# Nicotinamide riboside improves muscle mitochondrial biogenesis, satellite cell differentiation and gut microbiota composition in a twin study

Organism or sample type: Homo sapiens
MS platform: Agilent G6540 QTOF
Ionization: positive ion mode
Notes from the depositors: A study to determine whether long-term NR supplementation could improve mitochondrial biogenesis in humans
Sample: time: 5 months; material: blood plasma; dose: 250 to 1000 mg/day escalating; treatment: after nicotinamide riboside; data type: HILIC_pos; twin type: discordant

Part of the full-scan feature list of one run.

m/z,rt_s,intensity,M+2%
107.070,686,4.4e2,-
356.319,686,4.3e2,-
369.344,686,4.3e2,-
252.124,686,3.8e2,-
197.153,686,3.8e2,-
199.129,686,1.1e3,-
234.097,686,6.3e2,-
759.571,686,3.8e2,-
571.461,687,1.4e3,-
111.091,687,5.6e2,-
294.247,687,4.5e2,-
169.085,687,4.2e2,-
239.149,687,1.1e3,-
283.175,687,6.5e2,-
604.385,687,6.5e2,-
498.401,687,6.4e2,-
440.382,687,6.1e2,-
131.163,687,6.0e2,-
484.407,687,5.6e2,-
396.357,687,5.1e2,-
128.108,687,4.1e2,-
732.546,687,3.9e2,-
193.143,688,7.1e2,-
251.185,688,5.8e2,-
440.358,688,5.3e2,-
126.110,688,4.5e2,-
309.228,688,4.0e2,-
716.554,688,3.9e2,-
110.059,689,6.0e2,-
341.132,689,5.9e2,-
484.379,689,5.0e2,-
378.324,689,1.1e3,-
628.499,689,9.5e2,-
337.326,689,8.3e2,-
156.138,689,4.4e2,-
294.207,689,3.8e2,-
172.134,689,3.8e2,-
224.128,690,6.3e2,-
211.169,690,5.8e2,-
225.194,690,4.0e2,-
306.279,690,4.0e2,-
394.164,691,9.0e2,-
213.196,691,6.9e2,-
228.158,691,5.3e2,-
153.138,691,4.7e2,-
396.332,691,4.7e2,-
272.221,691,4.0e2,-
242.149,691,3.7e2,-
103.049,691,3.7e2,-
213.143,691,7.2e2,-
347.313,691,7.0e2,-
112.039,691,6.8e2,-
230.174,691,6.4e2,-
225.123,691,4.5e2,-
358.093,692,1.0e3,-
218.077,692,7.9e2,-
256.173,692,6.9e2,-
138.104,692,6.0e2,-
185.164,692,5.5e2,-
114.064,692,5.5e2,-
454.374,692,4.7e2,-
406.202,692,4.0e2,-
319.283,693,7.5e2,-
169.087,693,7.2e2,-
746.562,693,4.7e2,-
566.566,694,5.0e2,-
147.055,694,4.7e2,-
272.257,694,4.3e2,-
227.170,694,1.7e3,-
229.197,694,9.5e2,-
89.060,694,6.6e2,-
356.077,694,5.0e2,-
410.345,694,5.0e2,-
181.170,695,7.3e2,-
290.284,695,7.2e2,-
121.089,695,4.7e2,-
407.336,695,3.9e2,-
206.190,695,7.0e2,-
223.216,695,6.9e2,-
528.432,695,5.8e2,-
150.076,695,4.1e2,-
688.515,695,4.0e2,-
166.123,695,3.8e2,-
223.988,696,6.5e2,-
157.169,696,5.9e2,-
167.153,696,5.7e2,-
226.122,696,5.2e2,-
359.095,696,5.1e2,-
369.349,696,4.8e2,-
349.294,696,4.3e2,-
195.185,697,6.9e2,-
198.184,697,4.6e2,-
211.144,697,4.3e2,-
242.151,697,4.1e2,-
226.180,697,1.9e3,-
322.285,697,9.4e2,-
126.110,697,3.8e2,-
245.194,698,7.2e2,-
280.239,698,6.7e2,-
484.386,698,5.0e2,-
